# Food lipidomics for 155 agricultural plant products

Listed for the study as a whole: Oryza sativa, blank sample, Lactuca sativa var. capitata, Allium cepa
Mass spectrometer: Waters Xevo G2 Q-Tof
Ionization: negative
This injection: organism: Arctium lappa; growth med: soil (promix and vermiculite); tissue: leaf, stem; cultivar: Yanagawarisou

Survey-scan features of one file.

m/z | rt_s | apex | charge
562.522 | 450 | 2.1e2 | -
1447.947 | 450 | 5.6e2 | -
870.622 | 450 | 2.7e2 | -
106.040 | 450 | 1.8e2 | -
1444.909 | 450 | 1.5e2 | -
951.512 | 451 | 2.7e2 | -
134.037 | 451 | 2.5e2 | -
697.481 | 451 | 4.9e2 | -
123.055 | 451 | 3.8e2 | -
673.471 | 451 | 2.2e2 | -
857.657 | 451 | 1.9e2 | -
699.469 | 451 | 1.8e2 | -
561.527 | 451 | 3.4e2 | -
952.519 | 451 | 2.8e2 | -
187.946 | 451 | 2.2e2 | -
100.936 | 451 | 2.1e2 | -
734.457 | 451 | 2.3e2 | -
187.941 | 452 | 2.1e2 | -
288.756 | 452 | 1.8e2 | -
694.466 | 452 | 4.6e2 | -
1449.965 | 452 | 4.0e2 | -
602.556 | 452 | 1.9e2 | -
1447.974 | 452 | 3.5e2 | -
802.570 | 452 | 2.2e2 | -
944.758 | 452 | 6.3e2 | -
197.803 | 452 | 2.5e2 | -
938.543 | 453 | 3.2e2 | -
939.530 | 453 | 1.9e2 | -
123.059 | 453 | 1.6e2 | -
158.973 | 453 | 1.5e2 | -
697.486 | 453 | 6.7e2 | -
573.528 | 453 | 1.6e2 | -
692.437 | 453 | 1.5e2 | -
723.470 | 453 | 2.0e2 | -
226.896 | 453 | 1.5e2 | -
1445.946 | 453 | 4.2e2 | 1
100.932 | 453 | 3.6e2 | -
934.717 | 453 | 3.0e2 | -
1451.977 | 454 | 5.9e2 | -
142.884 | 454 | 3.3e2 | -
